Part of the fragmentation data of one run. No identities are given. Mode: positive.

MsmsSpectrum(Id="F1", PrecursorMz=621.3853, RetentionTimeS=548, ions=[(128.952, 60.3), (202.042, 58.8), (226.950, 64.7), (240.959, 70.6), (241.967, 58.8), (242.967, 75.0), (244.958, 77.9), (263.187, 70.6), (272.847, 60.3), (273.202, 60.3), (313.177, 79.4), (323.067, 75.0), (411.148, 63.2), (418.690, 64.7), (522.657, 80.8), (543.551, 66.2), (552.305, 60.3), (579.444, 72.1), (585.252, 80.8), (618.348, 64.7), (618.521, 73.5), (619.561, 100.0)])

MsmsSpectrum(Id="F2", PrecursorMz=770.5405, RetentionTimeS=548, ions=[(99.075, 34.0), (108.080, 100.0), (109.078, 60.1), (113.072, 32.0), (123.116, 26.1), (147.116, 37.3), (147.950, 37.9), (158.966, 26.1), (200.100, 36.6), (226.950, 59.5), (274.949, 35.9), (309.193, 30.1), (310.314, 32.0), (362.922, 26.8), (365.844, 24.8), (511.339, 24.8), (512.235, 26.8), (548.868, 24.8), (551.348, 28.1), (553.376, 28.1), (571.710, 34.0), (728.375, 34.0)])

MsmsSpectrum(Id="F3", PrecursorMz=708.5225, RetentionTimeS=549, ions=[(149.031, 28.8), (155.068, 21.4), (158.971, 21.4), (175.126, 22.2), (328.076, 22.2), (371.825, 21.8), (383.137, 68.3), (383.234, 24.3), (384.139, 24.7), (439.200, 96.3), (440.208, 51.0), (495.266, 100.0), (496.268, 71.2), (497.289, 34.6), (549.954, 22.2), (551.330, 97.9), (552.326, 40.3), (561.967, 22.6), (607.382, 62.5), (663.450, 30.9), (664.461, 25.9), (665.469, 25.9)])

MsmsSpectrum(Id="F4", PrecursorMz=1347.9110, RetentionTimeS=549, ions=[(226.948, 3.8), (372.028, 3.8), (383.135, 4.4), (420.883, 3.6), (511.388, 3.4), (551.325, 3.3), (608.370, 3.6), (662.815, 4.3), (664.029, 3.6), (664.433, 4.1), (664.712, 3.5), (684.057, 4.4), (685.073, 3.5), (685.433, 100.0), (686.343, 3.4), (686.434, 50.5), (687.449, 16.0), (688.475, 4.4), (701.411, 3.5), (703.438, 3.5), (940.864, 3.8), (1286.431, 3.3)])

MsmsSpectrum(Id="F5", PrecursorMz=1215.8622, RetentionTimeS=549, ions=[(158.961, 13.6), (177.059, 19.2), (197.980, 13.3), (208.198, 18.2), (313.181, 94.8), (314.189, 14.9), (347.891, 14.0), (389.319, 13.3), (465.221, 14.6), (486.209, 14.3), (495.273, 13.6), (497.890, 14.9), (504.337, 13.3), (533.601, 15.3), (553.388, 100.0), (554.391, 35.1), (601.761, 13.6), (685.438, 42.5), (701.388, 19.8), (701.434, 18.2), (902.551, 23.4), (1211.723, 16.9)])

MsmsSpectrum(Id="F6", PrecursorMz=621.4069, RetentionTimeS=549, ions=[(94.067, 18.1), (129.985, 19.4), (140.066, 19.9), (170.090, 18.5), (177.165, 19.0), (184.893, 19.4), (188.952, 27.8), (220.993, 18.1), (231.059, 19.9), (240.909, 17.1), (278.195, 21.3), (286.920, 17.6), (297.216, 22.2), (322.341, 18.5), (365.238, 25.0), (409.150, 18.1), (441.195, 20.4), (551.336, 23.1), (561.401, 16.7), (577.444, 20.4), (619.010, 19.0), (621.408, 100.0)])

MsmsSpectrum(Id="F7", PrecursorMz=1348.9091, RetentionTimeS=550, ions=[(226.948, 3.7), (312.294, 3.8), (329.889, 3.6), (404.822, 3.3), (507.884, 4.2), (541.933, 3.1), (542.012, 3.2), (593.185, 3.3), (607.390, 3.3), (622.318, 3.2), (637.594, 3.1), (640.940, 3.1), (664.118, 3.6), (668.268, 3.1), (685.152, 3.6), (685.432, 100.0), (685.608, 3.4), (685.639, 4.7), (686.436, 43.7), (687.438, 23.8), (687.655, 5.9), (804.873, 3.2)])

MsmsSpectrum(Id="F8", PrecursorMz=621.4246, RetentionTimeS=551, ions=[(116.931, 58.2), (176.925, 67.2), (182.947, 68.7), (191.801, 65.7), (240.959, 55.2), (242.962, 56.7), (259.907, 59.7), (273.225, 61.2), (287.160, 79.1), (313.195, 71.7), (324.338, 56.7), (341.117, 56.7), (352.682, 71.7), (391.061, 64.2), (392.164, 59.7), (394.244, 100.0), (411.141, 53.7), (439.746, 59.7), (441.756, 53.7), (553.395, 56.7), (579.436, 56.7), (618.897, 65.7)])

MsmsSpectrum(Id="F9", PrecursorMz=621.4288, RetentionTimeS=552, ions=[(103.079, 67.7), (129.985, 70.6), (142.936, 60.3), (238.832, 51.5), (245.079, 64.7), (313.037, 66.2), (326.888, 55.9), (335.024, 66.2), (340.356, 45.6), (353.797, 36.8), (415.292, 50.0), (515.321, 38.3), (554.384, 47.1), (584.564, 38.3), (592.274, 36.8), (606.341, 51.5), (612.206, 50.0), (616.276, 41.2), (619.174, 44.1), (619.400, 100.0), (619.457, 50.0), (619.496, 51.5)])

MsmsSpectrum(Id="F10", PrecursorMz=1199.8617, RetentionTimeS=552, ions=[(117.092, 10.5), (294.966, 12.6), (323.253, 10.5), (381.917, 9.9), (391.979, 8.9), (441.501, 9.7), (471.809, 9.1), (484.504, 10.8), (536.295, 10.2), (537.390, 100.0), (537.446, 10.2), (538.397, 34.7), (543.454, 11.8), (551.314, 12.4), (641.515, 9.7), (685.436, 55.7), (686.434, 16.7), (686.606, 8.9), (687.434, 11.3), (698.727, 10.8), (700.801, 12.9), (818.561, 9.7)])

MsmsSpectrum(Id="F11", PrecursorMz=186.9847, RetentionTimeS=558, ions=[(96.941, 58.5), (98.964, 100.0), (100.958, 38.3), (102.956, 53.2), (114.951, 45.8), (116.976, 41.5), (118.965, 35.1), (119.961, 37.2), (124.929, 29.8), (126.970, 46.8), (126.974, 68.1), (128.960, 53.2), (134.946, 35.1), (143.057, 45.8), (145.093, 51.1), (158.094, 47.9), (160.942, 33.0), (169.075, 44.7), (170.077, 38.3), (171.107, 72.4), (173.107, 34.0)])

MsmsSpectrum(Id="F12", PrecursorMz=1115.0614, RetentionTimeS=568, ions=[(64.928, 8.4), (133.977, 12.5), (161.911, 11.2), (175.008, 8.6), (187.168, 9.1), (194.035, 100.0), (194.182, 6.5), (195.028, 11.5), (196.033, 35.0), (205.015, 7.8), (423.051, 2.9), (467.216, 3.4), (781.360, 15.1), (830.901, 8.1), (831.664, 2.9), (961.909, 10.4), (1001.890, 5.7), (1005.794, 11.0), (1011.894, 7.6), (1015.810, 7.0)])

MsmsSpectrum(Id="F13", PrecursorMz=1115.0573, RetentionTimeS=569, ions=[(112.103, 12.3), (146.185, 9.4), (146.918, 19.7), (150.989, 20.5), (152.991, 11.1), (174.025, 11.9), (178.022, 17.6), (192.020, 13.5), (194.034, 100.0), (195.041, 25.0), (196.033, 98.3), (197.040, 13.5), (413.866, 11.1), (541.372, 10.7), (572.905, 11.1), (812.644, 14.3), (839.898, 11.9), (875.069, 15.2), (902.510, 12.3), (906.898, 10.7), (1024.825, 10.7), (1054.821, 8.2)])

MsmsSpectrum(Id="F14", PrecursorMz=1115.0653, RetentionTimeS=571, ions=[(118.074, 14.8), (167.026, 11.6), (174.011, 12.0), (176.011, 15.7), (190.003, 12.6), (192.019, 20.4), (192.099, 12.3), (194.035, 100.0), (194.132, 15.7), (194.179, 16.4), (195.034, 28.0), (196.034, 47.2), (206.025, 12.0), (305.150, 12.3), (351.230, 10.7), (584.670, 11.3), (646.328, 10.1), (659.525, 10.7), (708.647, 11.3), (742.543, 20.1), (836.101, 10.4), (946.355, 10.7)])

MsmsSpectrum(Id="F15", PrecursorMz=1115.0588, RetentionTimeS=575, ions=[(65.098, 12.3), (102.073, 14.2), (174.009, 9.9), (176.922, 10.5), (193.096, 9.3), (193.987, 9.0), (194.034, 100.0), (195.028, 14.2), (196.031, 50.6), (197.037, 13.5), (202.011, 16.6), (204.041, 9.3), (365.135, 9.0), (525.769, 8.4), (769.659, 13.9), (849.024, 6.9), (861.854, 11.4), (872.033, 10.8), (893.450, 9.9), (919.631, 11.1), (934.526, 10.5), (939.644, 7.5)])

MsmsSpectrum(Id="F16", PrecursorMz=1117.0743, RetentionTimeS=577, ions=[(79.895, 11.6), (139.018, 8.9), (148.968, 8.7), (162.999, 9.1), (169.188, 10.2), (175.068, 9.8), (176.018, 7.8), (193.949, 9.8), (194.037, 100.0), (195.040, 8.9), (196.032, 29.8), (196.064, 8.2), (204.027, 11.8), (226.963, 11.1), (294.942, 8.0), (515.930, 10.9), (523.703, 9.6), (660.097, 13.4), (810.019, 8.7), (865.779, 15.4), (1040.430, 9.4), (1058.942, 8.7)])

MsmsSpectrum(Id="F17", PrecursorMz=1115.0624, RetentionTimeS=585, ions=[(69.029, 15.3), (148.976, 17.0), (174.014, 11.1), (185.817, 12.8), (193.785, 13.2), (194.034, 100.0), (196.037, 59.1), (197.065, 16.2), (204.035, 15.3), (288.923, 14.9), (448.217, 11.5), (528.483, 17.4), (563.715, 15.7), (578.378, 5.1), (657.226, 11.1), (762.570, 11.9), (762.729, 19.6), (905.005, 11.9), (958.683, 11.1)])

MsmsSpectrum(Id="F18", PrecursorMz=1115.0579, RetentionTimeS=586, ions=[(89.945, 19.9), (144.142, 18.0), (155.850, 18.4), (178.022, 19.5), (192.018, 17.6), (194.035, 100.0), (195.042, 18.8), (195.097, 21.1), (196.035, 60.9), (197.029, 14.5), (223.992, 13.3), (353.026, 14.5), (515.868, 14.1), (536.867, 13.7), (605.689, 12.1), (719.337, 12.1), (784.607, 12.9), (868.558, 15.2), (896.500, 21.9), (914.557, 10.9), (922.022, 10.9), (950.689, 10.9)])

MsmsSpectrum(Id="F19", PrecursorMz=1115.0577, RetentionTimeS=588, ions=[(149.051, 13.2), (162.991, 14.3), (192.024, 9.9), (194.033, 100.0), (195.037, 16.4), (196.027, 22.5), (196.043, 14.0), (197.037, 22.2), (198.109, 4.1), (258.762, 5.6), (361.974, 15.8), (437.803, 8.8), (555.499, 9.1), (573.100, 3.5), (764.241, 11.7), (778.586, 12.0), (805.109, 2.0), (827.479, 11.7), (880.511, 10.2), (927.925, 12.0), (953.618, 7.9), (1003.314, 8.2)])

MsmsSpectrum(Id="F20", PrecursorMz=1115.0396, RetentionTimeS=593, ions=[(100.072, 18.9), (176.021, 18.9), (178.021, 20.6), (193.049, 9.0), (194.035, 100.0), (194.068, 12.4), (196.029, 44.6), (204.030, 19.3), (247.907, 16.3), (584.810, 13.7), (607.218, 18.5), (655.932, 18.5), (729.193, 17.6), (731.909, 8.6), (739.976, 15.5), (763.648, 11.6), (802.707, 11.2), (889.506, 12.4), (903.839, 14.2), (953.331, 7.7), (979.957, 13.3), (1056.931, 7.7)])

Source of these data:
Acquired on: maXis
Preparation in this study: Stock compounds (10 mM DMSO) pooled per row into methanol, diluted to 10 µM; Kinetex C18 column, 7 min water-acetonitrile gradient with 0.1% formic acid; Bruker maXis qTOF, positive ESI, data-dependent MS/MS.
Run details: run type: standard; dose: 10 µM; extract: methanol
Project: NIH Pharmacologically Active Library
